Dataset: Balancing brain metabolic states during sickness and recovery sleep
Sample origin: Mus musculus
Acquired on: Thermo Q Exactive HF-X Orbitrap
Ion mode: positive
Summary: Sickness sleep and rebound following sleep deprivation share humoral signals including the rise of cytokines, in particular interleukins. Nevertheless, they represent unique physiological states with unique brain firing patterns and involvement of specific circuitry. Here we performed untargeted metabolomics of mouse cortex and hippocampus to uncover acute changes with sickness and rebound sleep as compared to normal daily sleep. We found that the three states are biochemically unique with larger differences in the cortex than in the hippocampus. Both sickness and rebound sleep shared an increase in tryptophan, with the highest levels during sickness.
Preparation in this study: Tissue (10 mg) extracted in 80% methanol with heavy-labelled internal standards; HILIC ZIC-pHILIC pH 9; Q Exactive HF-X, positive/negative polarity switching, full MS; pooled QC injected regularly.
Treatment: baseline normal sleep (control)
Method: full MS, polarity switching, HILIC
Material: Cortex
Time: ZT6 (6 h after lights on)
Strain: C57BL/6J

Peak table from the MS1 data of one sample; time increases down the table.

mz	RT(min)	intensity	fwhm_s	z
162.058	9.38	1.3e6	10	-
285.105	9.38	1.1e6	8	-
158.062	9.38	8.4e5	13	-
175.071	9.38	7.8e5	10	-
164.084	9.38	7.5e5	6	-
157.061	9.38	6.9e5	12	-
355.284	9.38	5.8e5	55	-
213.094	9.38	4.3e5	13	-
392.026	9.38	2.6e5	7	-
79.043	9.40	1.1e6	9	-
134.050	9.40	9.3e5	9	-
310.008	9.40	6.0e5	9	-
309.129	9.40	5.9e5	9	-
544.457	9.40	5.3e5	54	-
559.094	9.40	3.4e5	6	-
210.087	9.42	1.3e6	9	-
168.044	9.42	1.0e6	8	-
275.052	9.42	8.1e5	8	-
181.108	9.42	7.5e5	8	-
228.111	9.42	7.5e5	6	-
219.097	9.42	4.0e5	8	-
517.428	9.42	3.7e5	6	-
114.061	9.43	8.2e5	9	-
276.196	9.43	7.9e5	86	-
252.108	9.43	7.8e5	9	-
150.076	9.43	5.7e5	8	-
172.116	9.43	5.5e5	49	-
212.088	9.43	4.2e5	20	-
196.080	9.43	4.1e5	6	-
396.062	9.43	3.0e5	6	-
118.079	9.45	3.0e6	40	-
241.154	9.45	5.2e5	88	-
271.103	9.45	4.8e5	17	-
306.058	9.47	4.6e6	7	1
122.081	9.47	3.2e6	9	1
212.089	9.47	8.2e5	27	-
325.106	9.47	5.3e5	7	-
384.035	9.47	3.7e5	6	-
141.091	9.47	3.6e5	99	-
272.980	9.47	2.7e5	11	-
194.084	9.49	5.5e6	44	-
384.114	9.49	2.9e6	8	-
195.003	9.49	2.8e6	9	-
278.063	9.49	1.5e6	7	-
249.063	9.49	1.3e6	11	-
164.092	9.49	1.1e6	9	-
458.080	9.49	7.3e5	7	-
248.053	9.49	5.6e5	9	-
335.064	9.49	4.9e5	9	-
367.016	9.49	4.8e5	7	-
375.002	9.49	2.5e5	4	-
250.998	9.51	1.5e6	9	-
176.961	9.51	9.1e5	9	-
353.020	9.51	5.7e5	7	-
348.984	9.51	4.9e5	8	-
405.001	9.51	4.6e5	8	-
202.180	9.51	3.2e5	37	-
252.072	9.51	3.1e5	9	-
258.984	9.51	3.0e5	8	-
210.977	9.51	2.9e5	7	-
232.037	9.51	2.6e5	9	-
140.011	9.53	2.7e6	8	-
345.034	9.53	2.5e6	6	-
231.097	9.53	1.7e6	9	-
190.047	9.53	1.6e6	9	-
106.086	9.53	1.0e6	13	-
302.063	9.53	8.7e5	8	-
212.121	9.53	6.2e5	10	-
284.053	9.53	5.4e5	8	-
519.038	9.53	4.6e5	7	-
356.087	9.53	4.5e5	8	-
482.197	9.53	4.1e5	10	-
170.092	9.53	4.0e5	28	-
276.084	9.53	4.0e5	4	-
101.071	9.53	3.9e5	60	-
350.969	9.53	2.6e5	4	-
420.163	9.53	2.5e5	12	-
505.042	9.53	2.5e5	6	-
239.139	9.55	3.2e6	96	-
97.028	9.55	3.1e6	6	-
497.056	9.55	2.4e6	7	1
190.107	9.55	1.4e6	118	-
212.101	9.55	7.8e5	72	-
193.134	9.55	4.0e5	82	-
147.113	9.55	2.9e5	20	-
508.109	9.55	2.5e5	6	-
430.086	9.55	2.4e5	12	-
557.023	9.55	2.4e5	7	-
132.102	9.56	2.5e6	49	1
205.082	9.56	1.4e6	8	-
113.071	9.56	1.2e6	9	-
345.071	9.56	7.8e5	16	-
263.087	9.56	4.5e5	7	-
264.039	9.56	3.3e5	7	-
813.150	9.56	3.0e5	4	-
172.097	9.56	2.9e5	81	-
155.070	9.56	2.9e5	78	-
188.055	9.56	2.6e5	6	-
122.081	9.58	3.5e6	7	-
245.061	9.58	3.3e6	8	-
649.078	9.58	2.0e6	8	1
347.025	9.58	1.8e6	9	1
342.069	9.58	1.2e6	8	-
212.070	9.58	6.2e5	24	-
338.341	9.58	6.0e5	95	-
378.071	9.58	6.0e5	8	-
671.061	9.58	5.6e5	7	-
501.007	9.58	5.0e5	9	-
245.563	9.58	4.5e5	8	-
709.045	9.58	2.7e5	6	-
336.140	9.60	1.3e6	9	1
293.098	9.60	4.9e5	7	-
403.020	9.60	3.3e5	9	-
114.055	9.60	3.1e5	37	-
246.156	9.60	3.0e5	11	-
227.066	9.60	2.7e5	9	-
511.096	9.60	2.7e5	9	-
358.121	9.60	2.7e5	8	-
218.113	9.62	6.9e5	8	-
213.095	9.62	5.4e5	77	-
884.114	9.62	3.4e5	6	-
275.135	9.62	2.8e5	7	-
185.077	9.64	3.9e6	12	-
212.119	9.64	6.2e5	7	-
156.092	9.64	4.6e5	6	-
495.041	9.64	2.4e5	8	-
582.060	9.66	1.0e6	8	1
248.982	9.66	3.4e5	9	-
638.056	9.66	3.1e5	7	-
223.119	9.68	4.6e6	8	1
121.068	9.68	3.3e6	7	-
171.005	9.68	2.6e6	8	-
224.103	9.68	2.1e6	6	1
112.555	9.68	1.4e6	9	-
188.032	9.68	1.2e6	8	-
255.064	9.68	9.9e5	10	-
260.053	9.68	8.2e5	7	-
212.090	9.68	6.5e5	15	-
157.074	9.68	5.2e5	11	-
192.987	9.68	4.6e5	8	-
121.570	9.68	4.5e5	7	-
265.177	9.68	4.4e5	47	-
176.067	9.68	3.9e5	8	-
452.217	9.68	3.5e5	7	-
182.056	9.68	3.0e5	7	-
431.072	9.68	2.7e5	7	-
191.066	9.70	1.4e6	9	-
262.103	9.70	1.0e6	20	-
242.127	9.70	1.0e6	9	-
95.060	9.70	6.8e5	10	-
270.100	9.70	5.0e5	8	-
263.111	9.70	4.9e5	8	-
304.248	9.70	3.6e5	84	-
179.129	9.70	3.2e5	8	-
315.158	9.70	2.7e5	26	-
346.969	9.70	2.6e5	6	-
848.210	9.71	5.1e5	7	-
93.045	9.71	4.0e5	9	-
129.110	9.71	3.0e5	36	-
131.034	9.71	2.6e5	9	-
256.165	9.71	2.5e5	35	-
238.092	9.71	2.5e5	8	-
277.139	9.73	4.0e6	8	1
138.055	9.73	2.1e6	9	1
186.076	9.73	1.3e6	8	-
151.075	9.73	5.2e5	14	-
130.086	9.73	4.2e5	84	-
608.088	9.75	4.1e6	9	1
122.081	9.75	3.4e6	8	-
204.087	9.75	2.3e6	9	1
144.066	9.75	8.8e5	9	-
630.070	9.75	8.0e5	9	1
625.115	9.75	5.7e5	8	-
405.009	9.75	4.9e5	9	-
248.042	9.75	3.9e5	9	-
271.027	9.75	3.1e5	8	-
426.991	9.75	3.0e5	8	-
96.044	9.75	2.8e5	10	-
168.102	9.75	2.5e5	14	-
168.065	9.75	2.5e5	20	-
212.043	9.77	2.9e6	7	-
615.154	9.77	9.5e5	8	1
234.077	9.77	6.5e5	29	-
212.100	9.77	6.2e5	28	-
148.072	9.77	5.4e5	8	-
239.031	9.77	4.9e5	8	-
126.055	9.77	4.8e5	15	-
184.054	9.77	3.0e5	11	-
153.091	9.77	2.5e5	81	-
194.085	9.79	5.3e6	6	-
125.071	9.79	2.0e6	89	-
102.128	9.79	1.4e6	95	-
215.103	9.79	1.2e6	8	-
324.059	9.79	1.1e6	9	-
112.051	9.79	9.4e5	8	-
241.049	9.79	8.3e5	8	-
282.118	9.79	6.4e5	10	-
198.076	9.79	2.7e5	9	-
384.150	9.81	1.0e6	8	-
506.014	9.81	7.6e5	7	-
124.097	9.83	2.1e6	66	-
450.018	9.83	1.6e6	8	1
235.092	9.83	1.1e6	11	-
855.065	9.83	1.0e6	6	1
776.083	9.83	1.0e6	6	-
639.124	9.83	3.6e5	9	-
604.000	9.83	3.4e5	7	-
107.007	9.83	3.3e5	9	-
107.009	9.83	2.5e5	9	-
175.083	9.85	1.2e6	8	-
371.036	9.85	7.7e5	8	-
697.101	9.85	5.5e5	6	-
611.011	9.85	3.7e5	6	-
217.082	9.85	3.1e5	8	-
591.037	9.85	2.8e5	5	-
569.055	9.87	3.6e6	7	1
298.097	9.87	7.4e5	9	1
550.040	9.87	2.6e5	6	-
194.085	9.88	5.7e6	10	-
490.073	9.88	5.6e6	7	1
171.113	9.88	4.3e6	77	-
128.107	9.88	3.7e6	19	-
250.093	9.88	1.9e6	7	1
220.004	9.88	1.4e6	7	-
631.092	9.88	9.4e5	6	-
343.012	9.88	9.3e5	6	-
710.074	9.88	8.1e5	7	-
207.124	9.88	5.9e5	62	-
102.091	9.88	5.1e5	113	-
271.105	9.88	5.0e5	8	-
278.125	9.88	4.7e5	11	-
180.087	9.88	4.2e5	9	-
239.106	9.88	2.4e5	34	-
124.097	9.90	2.0e6	6	-
86.060	9.90	1.6e6	28	-
164.008	9.90	1.4e6	12	-
353.114	9.90	1.3e6	7	-
466.020	9.90	7.3e5	6	-
212.071	9.90	6.3e5	12	-
212.103	9.90	5.1e5	30	-
168.069	9.90	3.1e5	38	-
186.078	9.90	2.6e5	18	-
424.064	9.92	5.3e6	7	1
132.077	9.92	2.6e6	35	-
565.083	9.92	1.2e6	6	-
305.027	9.92	8.0e5	9	-
422.978	9.92	7.4e5	7	-
212.090	9.92	6.7e5	45	-
600.028	9.92	3.9e5	6	-
446.046	9.92	2.8e5	5	-
706.102	9.92	2.6e5	5	-
143.023	9.92	2.4e5	8	-
124.087	9.94	2.8e6	37	-
589.029	9.94	7.1e5	7	-
459.009	9.94	5.5e5	9	-
299.970	9.94	4.5e5	7	-
687.006	9.94	4.1e5	6	-
663.060	9.94	2.8e5	4	-
448.010	9.94	2.8e5	6	-
135.101	9.96	3.2e6	103	-
545.987	9.96	2.0e6	6	-
247.129	9.96	1.5e6	8	1
143.030	9.96	1.5e6	11	-
221.077	9.96	3.8e5	12	-
643.964	9.96	3.0e5	6	-
502.944	9.98	3.1e6	6	1
379.936	9.98	7.1e5	17	-
482.955	9.98	3.1e5	9	-
459.902	10.00	5.2e6	10	1
317.990	10.00	1.3e6	15	-
465.078	10.00	6.2e5	9	-
443.942	10.00	4.1e5	11	-
240.003	10.00	3.3e5	7	-
248.087	10.00	3.2e5	11	-
599.835	10.00	3.1e5	13	-
128.107	10.03	3.4e6	19	-
140.011	10.03	3.4e6	9	-
116.011	10.03	1.7e6	9	-
335.073	10.03	1.0e6	8	-
481.884	10.03	3.6e5	13	-
112.051	10.05	2.9e6	9	1
338.076	10.05	2.0e6	8	1
97.028	10.05	9.0e5	8	-
127.039	10.05	4.4e5	11	-
641.935	10.05	3.4e5	8	-
422.035	10.05	3.1e5	8	-
679.801	10.05	2.9e5	10	-
124.097	10.07	2.0e6	22	-
400.900	10.07	1.1e6	9	-
81.033	10.07	1.1e6	8	-
181.071	10.07	5.2e5	7	-
514.837	10.07	4.0e5	9	-
120.966	10.07	4.0e5	11	-
294.938	10.07	2.8e5	8	-
620.799	10.07	2.5e5	9	-
233.113	10.09	5.1e6	3	-
274.948	10.09	1.0e6	11	-
433.887	10.09	5.1e5	12	-
636.759	10.09	3.9e5	8	-
400.970	10.09	3.2e5	7	-
336.894	10.11	2.2e6	13	1
437.133	10.11	8.1e5	9	-
556.793	10.11	4.0e5	11	-
540.833	10.11	3.6e5	9	-
439.912	10.11	3.3e5	15	-
205.082	10.11	2.5e5	7	-
135.102	10.13	3.0e6	11	-
203.053	10.13	3.0e6	10	-
193.998	10.13	2.7e6	16	-
438.842	10.13	6.6e5	11	-
494.847	10.13	5.6e5	12	-
244.079	10.13	5.1e5	10	-
383.115	10.13	4.4e5	9	-
654.770	10.13	4.2e5	10	-
414.884	10.13	3.8e5	12	-
353.920	10.13	2.7e5	15	-
198.076	10.13	2.5e5	10	-
287.033	10.13	2.5e5	8	-
147.076	10.15	3.2e6	38	-
256.928	10.15	1.3e6	20	-
216.087	10.15	1.3e6	7	1
261.037	10.15	7.0e5	9	-
402.056	10.15	4.9e5	8	-
480.936	10.15	3.7e5	4	-
382.959	10.15	3.6e5	8	-
194.085	10.16	4.7e6	20	-
278.063	10.16	7.0e5	9	-
358.876	10.16	2.5e5	21	-
109.028	10.18	1.7e6	15	-
283.019	10.18	8.0e5	9	-
285.121	10.18	7.9e5	15	-
562.154	10.20	1.1e6	9	1
218.125	10.20	3.4e5	10	-
482.198	10.20	3.2e5	8	-
165.088	10.22	5.1e6	17	-
144.102	10.22	2.0e6	8	1
84.081	10.22	3.0e5	9	-
152.055	10.22	2.7e5	8	-
112.051	10.24	2.5e6	8	-
212.119	10.24	4.8e5	34	-
623.031	10.24	3.7e5	8	-
588.086	10.24	3.2e5	8	-
469.049	10.24	3.0e5	8	-
346.041	10.26	8.2e5	8	-
219.134	10.26	3.6e5	8	-
223.075	10.28	4.5e6	9	1
268.102	10.28	1.0e6	10	1
88.022	10.28	3.0e5	9	-
245.056	10.28	2.5e5	9	-
193.998	10.30	2.8e6	7	-
191.066	10.31	9.3e5	9	-
128.107	10.33	3.0e6	27	-
278.910	10.33	3.0e5	17	-
338.886	10.33	2.8e5	16	-
176.962	10.35	1.6e6	26	-
198.953	10.35	1.5e6	20	-
243.026	10.35	8.3e5	15	-
316.904	10.35	6.5e5	28	-
219.005	10.35	6.2e5	8	-
237.016	10.35	3.3e5	8	-
313.029	10.35	2.4e5	9	-
303.047	10.39	1.2e6	8	-
273.037	10.39	3.2e5	11	-
165.088	10.41	4.5e6	22	-
122.081	10.41	3.3e6	5	-
194.085	10.43	4.5e6	15	-
135.102	10.43	2.9e6	34	-
589.044	10.43	6.8e5	9	1
74.096	10.43	5.8e5	73	-
665.039	10.43	2.9e5	9	-
584.088	10.45	2.0e6	8	1
580.973	10.45	9.6e5	9	-
97.028	10.45	7.3e5	9	-
426.991	10.45	5.7e5	10	-
502.986	10.45	4.4e5	9	-
291.130	10.48	2.4e6	8	1
124.097	10.48	1.9e6	16	1
346.126	10.50	3.9e5	9	-
508.003	10.52	3.0e6	8	1
453.084	10.52	2.6e5	10	-
529.985	10.52	2.5e5	8	-
427.095	10.54	8.1e5	9	1
422.036	10.54	6.4e5	14	1
262.050	10.54	3.5e5	26	-
768.067	10.54	3.5e5	6	-
505.084	10.54	3.0e5	8	-
386.047	10.56	2.6e6	9	1
727.123	10.56	1.9e6	7	1
442.042	10.56	6.5e5	9	-
91.015	10.56	3.0e5	9	-
540.029	10.58	1.6e6	10	1
522.009	10.58	5.1e5	10	-
365.062	10.58	4.1e5	9	-
402.021	10.58	3.5e5	9	-
581.986	10.58	3.1e5	10	-
562.011	10.60	5.7e5	9	-
538.083	10.60	3.8e5	9	-
194.084	10.62	4.4e6	51	-
122.081	10.62	3.2e6	26	-
243.074	10.64	1.2e6	9	-
